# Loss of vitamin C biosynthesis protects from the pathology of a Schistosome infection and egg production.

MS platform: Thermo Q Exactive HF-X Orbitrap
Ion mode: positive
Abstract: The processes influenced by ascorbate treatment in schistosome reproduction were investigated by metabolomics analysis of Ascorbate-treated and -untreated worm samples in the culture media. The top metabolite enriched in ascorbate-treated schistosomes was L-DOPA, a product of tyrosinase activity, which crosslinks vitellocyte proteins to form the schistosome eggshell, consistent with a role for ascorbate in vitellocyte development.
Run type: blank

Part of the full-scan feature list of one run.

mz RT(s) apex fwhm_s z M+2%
228.232 158 8.1e4 41 - -
194.117 158 8.0e4 9 - -
369.383 158 7.5e4 37 - -
508.704 158 6.9e4 13 - -
496.303 158 6.4e4 16 - -
138.091 158 6.2e4 9 - -
268.883 158 5.3e4 11 - -
315.042 159 3.5e5 21 - -
231.143 159 2.7e5 19 - -
145.015 159 2.3e5 13 - -
680.574 159 1.7e5 6 - -
261.915 159 1.5e5 14 - -
589.643 159 1.0e5 10 - -
540.328 159 9.9e4 15 - -
205.993 159 6.7e4 22 - -
172.983 159 6.2e4 7 - -
550.628 159 5.3e4 9 - -
144.985 160 3.8e5 7 - -
591.642 160 3.3e5 8 - -
354.284 160 3.0e5 48 - -
310.200 160 2.6e5 17 - -
144.949 160 2.3e5 29 - -
194.153 160 2.3e5 37 - -
258.278 160 2.2e5 13 - -
302.268 160 2.2e5 15 - -
689.556 160 1.3e5 10 - -
194.887 160 1.3e5 9 - -
120.080 160 1.1e5 30 - -
394.351 160 9.3e4 11 - -
153.063 160 9.3e4 7 - -
405.973 160 9.2e4 33 - -
144.971 160 8.8e4 7 - -
225.134 160 8.0e4 7 - -
144.996 160 6.0e4 7 - -
227.175 161 8.0e5 7 - -
282.278 161 5.1e5 9 1 -
131.081 161 3.2e5 8 - -
100.075 161 3.2e5 9 - -
257.148 161 2.9e5 14 - -
729.588 161 2.2e5 11 - -
370.294 161 1.6e5 39 - -
193.133 161 1.4e5 39 - -
190.097 161 7.9e4 10 - -
243.206 161 7.4e4 9 - -
813.683 161 6.5e4 6 - -
300.289 162 4.9e5 9 - -
284.221 162 3.3e5 7 - -
373.061 162 2.8e5 8 - -
522.596 162 2.4e5 8 - -
262.201 163 9.3e5 6 - -
208.154 163 8.9e5 8 - -
97.039 163 8.3e5 5 - -
572.369 163 7.6e5 6 1 -
206.138 163 7.3e5 5 - -
410.471 163 6.1e5 7 1 -
371.326 163 5.7e5 6 - -
114.037 163 4.9e5 6 - -
701.557 163 4.8e5 9 1 -
268.263 163 4.6e5 6 - -
506.360 163 4.6e5 6 - -
225.412 163 4.4e5 7 - -
352.131 163 3.1e5 5 - -
81.988 163 3.1e5 7 - -
108.057 163 3.0e5 7 - -
594.375 163 3.0e5 5 - -
453.342 163 2.9e5 7 - -
458.346 163 2.9e5 21 - -
301.284 163 2.8e5 5 - -
190.143 163 2.7e5 8 - -
675.541 163 2.7e5 7 - -
111.091 163 2.6e5 13 - -
508.543 163 2.4e5 6 - -
98.071 163 2.3e5 9 - -
300.470 163 1.9e5 9 - -
536.575 163 1.7e5 8 - -
109.076 163 1.6e5 8 - -
88.112 163 1.5e5 14 - -
553.188 163 1.4e5 10 - -
116.107 163 1.4e5 29 - -
139.123 163 1.4e5 19 - -
77.868 163 1.3e5 10 - -
129.102 163 1.3e5 15 - -
77.879 163 1.3e5 13 - -
77.822 163 1.1e5 17 - -
72.044 163 1.0e5 10 - -
209.153 163 8.6e4 19 - -
562.325 164 9.0e5 6 1 -
568.338 164 8.9e5 6 1 -
240.231 164 8.0e5 5 - -
169.133 164 7.4e5 5 - -
510.391 164 7.1e5 5 - -
508.338 164 6.2e5 5 - -
548.369 164 6.1e5 5 1 -
468.307 164 5.8e5 5 - -
735.457 164 4.8e5 6 - -
245.095 164 4.5e5 3 - -
536.369 164 4.4e5 5 - -
538.386 164 4.2e5 5 - -
552.401 164 4.2e5 5 - -
707.427 164 4.0e5 7 - -
731.605 164 4.0e5 10 1 -
115.086 164 3.7e5 6 - -
72.081 164 3.4e5 11 - -
368.094 164 2.7e5 6 - -
89.071 164 2.7e5 6 - -
181.097 164 2.7e5 5 - -
266.172 164 2.4e5 6 - -
479.325 164 2.0e5 6 - -
110.071 164 2.0e5 8 - -
300.471 164 1.8e5 7 - -
279.091 164 1.7e5 9 - -
80.049 164 1.6e5 14 - -
77.845 164 1.5e5 5 - -
77.811 164 1.2e5 13 - -
370.367 164 1.2e5 13 - -
99.091 164 1.2e5 19 - -
98.984 164 1.1e5 14 - -
285.289 164 1.1e5 14 - -
218.174 164 9.8e4 10 - -
516.300 164 9.4e4 11 - -
146.081 164 9.4e4 9 - -
534.295 166 7.8e5 5 1 -
176.128 166 4.8e5 5 - -
130.086 166 4.4e5 5 - -
560.310 166 3.6e5 7 - -
188.127 166 3.2e5 7 - -
542.321 166 2.9e5 6 - -
694.463 166 2.8e5 5 - -
148.096 166 2.5e5 8 - -
560.334 166 2.4e5 5 - -
357.087 166 2.3e5 8 - -
159.112 166 2.3e5 9 - -
536.333 166 1.9e5 5 - -
480.549 166 1.5e5 9 - -
327.381 166 1.5e5 9 - -
212.164 166 1.3e5 22 - -
231.170 166 1.3e5 6 - -
112.075 166 1.2e5 11 - -
220.117 166 9.3e4 8 - -
87.044 166 9.0e4 30 - -
186.123 166 8.3e4 37 - -
98.060 166 7.7e4 15 - -
207.112 167 8.6e5 6 - -
167.089 167 5.9e5 7 - -
350.120 167 3.9e5 5 - -
366.094 167 2.5e5 6 - -
666.432 167 2.5e5 3 - -
208.096 167 2.3e5 7 - -
242.149 167 2.2e5 6 - -
480.307 167 2.0e5 5 - -
203.183 167 1.7e5 8 - -
212.152 167 1.6e5 10 - -
245.135 167 1.3e5 19 - -
87.055 167 1.2e5 7 - -
213.122 167 1.1e5 17 - -
153.091 167 8.9e4 8 - -
84.911 167 8.9e4 32 - -
353.115 168 2.9e5 15 - -
113.071 168 2.1e5 8 - -
236.115 168 1.8e5 15 - -
175.107 168 1.2e5 6 - -
205.118 169 1.3e5 13 - -
214.098 171 1.6e5 15 - -
235.126 172 2.7e5 11 - -
104.992 172 1.7e5 17 - -
235.051 172 1.5e5 11 - -
237.124 172 1.4e5 9 - -
209.092 172 1.4e5 10 - -
118.083 172 1.2e5 20 - -
198.079 172 1.2e5 10 - -
101.071 172 1.1e5 11 - -
373.097 172 9.1e4 16 - -
235.129 172 9.1e4 7 - -
140.107 172 8.5e4 44 - -
233.149 172 8.1e4 30 - -
145.097 172 6.5e4 10 - -
106.045 172 6.2e4 15 - -
172.133 172 5.9e4 13 - -
152.047 172 5.4e4 15 - -
380.172 172 5.4e4 6 - -
189.123 174 2.2e5 21 - -
257.100 174 2.0e5 14 - -
212.154 174 1.2e5 9 - -
172.115 174 9.5e4 10 - -
136.086 174 5.8e4 18 - -
120.966 174 5.5e4 13 - -
99.055 175 8.6e5 164 - -
96.922 175 2.0e5 15 - -
226.118 175 1.4e5 8 - -
415.210 175 1.2e5 28 - -
109.076 175 1.1e5 9 - -
372.100 175 9.3e4 10 - -
106.086 175 8.3e4 36 - -
170.081 175 7.0e4 15 - -
226.191 175 6.3e4 48 - -
547.402 175 5.6e4 34 - -
230.174 175 5.6e4 8 - -
411.474 175 4.7e4 9 - -
150.112 176 6.3e5 18 - -
112.087 176 6.2e5 15 - -
